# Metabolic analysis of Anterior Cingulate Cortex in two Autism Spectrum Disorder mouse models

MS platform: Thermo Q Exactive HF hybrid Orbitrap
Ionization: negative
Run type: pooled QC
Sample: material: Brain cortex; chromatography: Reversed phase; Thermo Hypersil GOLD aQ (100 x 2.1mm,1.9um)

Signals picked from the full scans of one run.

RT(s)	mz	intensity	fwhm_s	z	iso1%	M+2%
744	884.0324	1.9e5	3	-	-	-
744	994.1518	1.5e5	6	-	-	-
744	843.3303	1.4e5	5	-	-	-
744	798.8456	1.2e5	2	-	-	-
744	988.8641	2.7e5	5	-	-	-
744	884.7199	2.7e5	5	-	-	-
744	767.2994	2.6e5	3	-	-	-
744	992.3315	2.5e5	3	-	-	-
744	988.0968	2.5e5	2	-	-	-
744	936.7566	2.4e5	2	-	-	-
744	937.2020	2.3e5	6	2	102	-
744	881.9335	2.2e5	2	-	-	-
744	891.9772	2.2e5	4	-	-	-
744	985.8660	2.1e5	2	-	-	-
744	843.4309	1.8e5	3	-	-	-
744	885.0889	1.4e5	2	-	-	-
744	992.6272	1.3e5	6	-	-	-
744	837.6863	1.3e5	3	-	-	-
744	889.0327	2.9e5	3	-	-	-
744	841.0320	2.9e5	2	2	165	-
744	989.0996	2.9e5	5	-	-	-
744	931.0972	2.8e5	3	-	-	-
744	996.9737	2.7e5	4	-	-	-
744	882.3545	2.7e5	2	-	-	-
744	933.6485	2.6e5	3	3	134	-
744	840.4828	2.6e5	4	2	56	-
744	937.3673	2.6e5	3	3	90	-
744	992.5069	2.5e5	4	-	-	-
744	989.2765	2.4e5	4	-	-	-
744	891.9239	2.4e5	2	-	-	-
744	930.9852	2.4e5	4	2	160	-
744	993.7993	2.4e5	4	-	-	-
744	992.9191	2.4e5	6	-	-	-
744	932.4277	2.4e5	3	-	-	-
744	800.9358	2.3e5	4	-	-	-
744	995.6804	2.2e5	5	-	-	-
744	884.7731	2.1e5	4	-	-	-
744	764.5296	2.0e5	3	-	-	-
744	887.7683	1.9e5	3	-	-	-
744	991.7408	1.9e5	2	-	-	-
744	985.3379	1.9e5	3	-	-	-
744	883.1428	1.8e5	2	-	-	-
744	767.4364	1.8e5	3	-	-	-
744	897.7613	1.8e5	3	-	-	-
744	806.5477	1.8e5	3	-	-	-
744	837.6343	1.7e5	3	-	-	-
744	883.2476	1.7e5	6	-	-	-
744	930.2007	1.6e5	2	-	-	-
744	997.0894	1.6e5	2	-	-	-
744	999.7321	1.4e5	3	-	-	-
744	994.0919	1.4e5	3	-	-	-
744	944.4693	1.4e5	4	-	-	-
744	889.0835	1.4e5	4	-	-	-
744	800.2692	1.3e5	4	-	-	-
745	937.7549	2.8e5	6	-	-	-
745	985.5715	2.4e5	4	-	-	-
745	989.5098	2.4e5	5	-	-	-
745	888.2954	2.3e5	3	-	-	-
745	884.8246	2.3e5	5	-	-	-
745	987.6296	2.3e5	4	-	-	-
745	762.2613	2.2e5	4	-	-	-
745	934.4825	2.2e5	2	-	-	-
745	995.6229	2.2e5	2	-	-	-
745	884.4592	2.1e5	4	-	-	-
745	989.3374	2.1e5	2	-	-	-
745	936.9244	2.0e5	2	3	120	-
745	731.5509	1.8e5	2	-	-	-
745	804.0750	1.8e5	4	-	-	-
745	897.9277	1.7e5	2	-	-	-
745	804.1719	1.7e5	2	-	-	-
745	843.8283	1.6e5	4	-	-	-
745	933.0928	1.6e5	4	-	-	-
745	1000.0866	1.1e5	2	-	-	-
745	880.3024	1.1e5	3	-	-	-
745	840.6830	1.0e5	3	-	-	-
745	944.3033	9.9e4	2	-	-	-
745	887.5588	2.8e5	6	-	-	-
745	891.6598	2.7e5	4	-	-	-
745	989.5688	2.7e5	4	-	-	-
745	891.3962	2.5e5	3	-	-	-
745	991.3914	2.5e5	4	-	-	-
745	941.5308	2.4e5	6	-	-	-
745	886.0870	2.3e5	4	-	-	-
745	883.3005	2.3e5	4	-	-	-
745	881.5621	2.1e5	2	-	-	-
745	930.8168	2.1e5	3	-	-	-
745	932.2061	2.0e5	5	-	-	-
745	930.8736	2.0e5	5	2	121	-
745	891.8706	2.0e5	3	-	-	-
745	994.3876	1.9e5	6	1	93	-
745	987.3360	1.7e5	2	-	-	-
745	931.0388	1.6e5	4	3	148	-
745	940.8648	1.5e5	2	-	-	-
745	843.0307	1.4e5	2	-	-	-
745	523.2183	1.0e5	6	-	-	-
745	932.9840	2.8e5	2	-	-	-
745	762.1237	2.8e5	1	-	-	-
745	803.9817	2.7e5	3	-	-	-
745	764.8481	2.6e5	3	-	-	-
745	881.8242	2.6e5	5	-	-	-
